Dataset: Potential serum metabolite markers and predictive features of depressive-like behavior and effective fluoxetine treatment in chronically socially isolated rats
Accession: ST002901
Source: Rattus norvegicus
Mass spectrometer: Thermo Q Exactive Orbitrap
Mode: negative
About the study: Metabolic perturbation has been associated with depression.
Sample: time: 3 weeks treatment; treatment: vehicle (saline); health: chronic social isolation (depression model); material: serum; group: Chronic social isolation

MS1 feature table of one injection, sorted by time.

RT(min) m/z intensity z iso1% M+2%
7.68 305.6793 3.4e4 - - -
7.68 360.0484 3.3e4 - - -
7.68 358.0506 3.2e4 - - -
7.68 369.6132 3.0e4 - - -
7.74 124.9255 3.9e5 - - -
7.74 80.9197 3.0e5 - - -
7.74 180.8278 2.9e5 - - -
7.74 184.8235 2.9e5 - - -
7.74 80.9191 2.3e5 - - -
7.74 393.6640 1.7e5 - - -
7.74 226.7613 1.4e5 - - -
7.74 302.6811 1.3e5 - - -
7.74 290.6951 1.3e5 - - -
7.74 89.0471 9.0e4 - - -
7.74 345.7191 8.5e4 - - -
7.74 93.0101 7.9e4 - - -
7.74 306.6779 7.3e4 - - -
7.74 80.8974 7.0e4 - - -
7.74 392.0206 6.5e4 - - -
7.74 303.6810 6.1e4 - - -
7.74 489.1618 5.7e4 - - -
7.74 274.9956 5.5e4 - - -
7.74 347.7163 5.0e4 - - -
7.74 372.0662 4.9e4 - - -
7.74 184.9462 4.8e4 - - -
7.74 345.0190 4.1e4 - - -
7.74 272.9976 4.0e4 - - -
7.74 148.9052 3.6e4 - - -
7.74 203.8203 2.8e4 - - -
7.74 122.0009 2.4e4 - - -
7.74 200.9598 2.3e4 - - -
7.74 89.0395 1.9e4 - - -
7.74 110.0009 1.7e4 - - -
7.79 92.0351 3.5e5 - - -
7.79 220.7672 3.1e5 - - -
7.79 274.0026 2.0e5 - - -
7.79 447.0598 9.5e4 - - -
7.79 201.8223 5.7e4 - - -
7.79 199.8242 5.2e4 - - -
7.79 199.0731 5.0e4 - - -
7.79 347.0167 4.6e4 - - -
7.79 186.9441 4.1e4 - - -
7.79 343.7212 3.4e4 - - -
7.79 303.7678 1.5e4 - - -
7.85 197.0673 4.4e5 - - -
7.85 151.0622 4.0e5 - - -
7.85 287.0077 2.5e5 - - -
7.85 170.9978 2.3e5 - - -
7.85 304.0131 1.8e5 - - -
7.85 207.9946 8.3e4 - - -
7.85 173.0099 6.3e4 - - -
7.90 176.8181 1.6e5 - - -
7.90 73.0296 1.0e5 - - -
7.90 94.0054 1.9e4 - - -
7.96 262.1294 3.8e5 1 11 -
7.96 144.1040 2.7e5 - - -
7.96 526.2937 2.4e5 - - -
7.96 188.0935 2.4e5 - - -
7.96 178.8161 2.1e5 - - -
7.96 528.3095 1.6e5 - - -
7.96 106.9820 1.5e5 - - -
7.96 643.2887 1.4e5 - - -
7.96 506.3251 1.1e5 - - -
7.96 645.3051 1.1e5 - - -
7.96 125.9921 9.4e4 - - -
7.96 180.8139 9.2e4 - - -
7.96 508.3405 8.5e4 - - -
7.96 647.3201 6.4e4 - - -
7.96 94.9816 6.0e4 - - -
7.96 204.1246 2.0e4 - - -
7.96 103.0047 1.9e4 - - -
7.96 208.0549 1.3e4 - - -
8.01 346.0812 4.8e5 1 12 -
8.01 129.0569 3.6e5 - - -
8.01 145.0153 2.7e5 - - -
8.01 86.0001 2.2e5 - - -
8.01 494.3249 1.8e5 - - -
8.01 131.0725 1.6e5 - - -
8.01 239.0775 1.6e5 - - -
8.01 504.3096 1.3e5 - - -
8.01 283.2632 8.3e4 - - -
8.01 613.3365 7.4e4 - - -
8.01 152.9873 5.0e4 - - -
8.01 160.0413 3.9e4 - - -
8.01 151.0410 3.6e4 - - -
8.01 99.0097 3.5e4 - - -
8.01 93.0100 3.4e4 - - -
8.01 253.0355 3.1e4 - - -
8.01 180.8794 2.7e4 - - -
8.01 166.0155 2.7e4 - - -
8.01 115.0778 2.0e4 - - -
8.01 110.0260 1.6e4 - - -
8.01 205.0359 1.4e4 - - -
8.01 165.0313 1.3e4 - - -
8.01 164.8916 1.1e4 - - -
8.07 266.0880 4.6e5 - - -
8.07 285.0615 4.1e5 - - -
8.07 274.0026 4.1e5 - - -
8.07 153.0316 3.8e5 - - -
8.07 132.8690 3.5e5 - - -
8.07 450.2623 3.2e5 - - -
8.07 231.9319 3.0e5 - - -
8.07 75.0089 2.5e5 - - -
8.07 126.9371 2.3e5 - - -
8.07 134.8662 1.8e5 - - -
8.07 300.0087 1.5e5 - - -
8.07 220.0830 1.4e5 - - -
8.07 306.0577 1.4e5 - - -
8.07 136.8644 9.1e4 - - -
8.07 162.8950 5.6e4 - - -
8.07 155.8752 5.5e4 - - -
8.07 187.9426 5.3e4 - - -
8.07 138.0320 4.9e4 - - -
8.07 160.8978 4.7e4 - - -
8.07 138.0208 3.6e4 - - -
8.07 232.9319 3.2e4 - - -
8.07 146.0470 3.2e4 - - -
8.07 115.0220 3.1e4 - - -
8.07 157.8727 2.8e4 - - -
8.07 407.1671 2.4e4 - - -
8.07 118.0173 2.1e4 - - -
8.07 161.0230 2.1e4 - - -
8.07 124.0416 1.6e4 - - -
8.07 145.0881 1.3e4 - - -
8.12 215.0334 3.0e5 - - -
8.12 242.0521 2.0e5 - - -
8.12 217.0301 8.8e4 - - -
8.12 165.0791 5.3e4 - - -
8.12 285.0827 2.3e4 - - -
8.12 251.0773 1.8e4 - - -
8.18 635.2842 8.8e4 - - -
8.18 89.0381 2.2e4 - - -
8.18 204.0307 1.4e4 - - -
8.18 469.7810 1.3e4 - - -
8.24 878.5923 2.5e5 - - -
8.24 195.0517 7.8e4 - - -
8.24 215.0680 3.1e4 - - -
8.24 882.6202 2.8e4 - - -
8.30 840.5763 2.0e5 1 46 -
8.30 870.5860 1.2e5 1 62 -
8.30 824.5447 1.0e5 - - -
8.30 171.9479 5.4e4 - - -
8.30 868.5688 4.2e4 - - -
8.30 157.0127 3.7e4 - - -
8.30 867.5591 1.7e4 - - -
8.35 812.5816 3.9e4 - - -
8.35 89.0432 1.4e4 - - -
8.41 209.0672 4.6e5 1 5 -
8.41 155.0109 4.3e5 - - -
8.41 244.1092 3.6e5 - - -
8.41 101.0254 2.6e5 - - -
8.41 788.5453 2.4e5 1 49 -
8.41 111.0213 2.3e5 - - -
8.41 310.0018 2.3e5 - - -
8.41 816.5765 1.9e5 1 54 -
8.41 800.5453 1.6e5 1 36 -
8.41 255.0723 1.3e5 - - -
8.41 790.5595 1.1e5 - - -
8.41 522.2834 5.7e4 1 34 -
8.41 792.5335 5.6e4 1 52 -
8.41 135.0770 1.0e4 - - -
8.41 118.0604 8.6e3 - - -
8.46 776.5454 3.6e5 1 48 -
8.46 344.1349 3.2e5 - - -
8.46 238.1299 3.1e5 - - -
8.46 184.0752 2.1e5 - - -
8.46 846.5869 2.0e5 1 50 16
8.46 842.5557 1.9e5 1 48 -
8.46 764.5455 1.5e5 1 45 -
8.46 774.5300 1.3e5 1 41 -
8.46 520.2675 1.3e5 1 20 -
8.46 844.5707 1.1e5 1 52 -
8.46 89.0472 9.9e4 - - -
8.46 792.5757 8.6e4 - - -
8.46 193.0359 6.3e4 - - -
8.46 186.0724 5.9e4 - - -
8.46 524.2995 5.0e4 1 31 -
8.46 128.9608 2.0e4 - - -
8.52 190.9292 2.7e5 - - -
8.52 764.5818 1.5e5 1 44 -
8.52 239.0775 1.4e5 - - -
8.52 790.5975 1.3e5 - - -
8.52 816.5368 6.9e4 1 39 -
8.52 886.5823 6.8e4 - - -
8.52 884.5656 3.8e4 - - -
8.52 89.0360 3.6e4 - - -
8.52 138.0319 3.2e4 - - -
8.52 144.9604 2.8e4 - - -
8.57 315.0932 4.2e5 1 11 -
8.57 129.0570 4.0e5 1 10 -
8.57 285.0824 2.5e5 1 9 -
8.57 858.5507 2.0e5 1 46 22
8.57 248.1140 1.7e5 - - -
8.57 144.1040 1.4e5 - - -
8.57 874.5458 1.3e5 1 42 19
8.57 293.1757 1.3e5 - - -
8.57 188.0935 1.0e5 - - -
8.57 299.0982 9.8e4 - - -
8.57 306.9994 9.8e4 - - -
8.57 329.1085 8.7e4 - - -
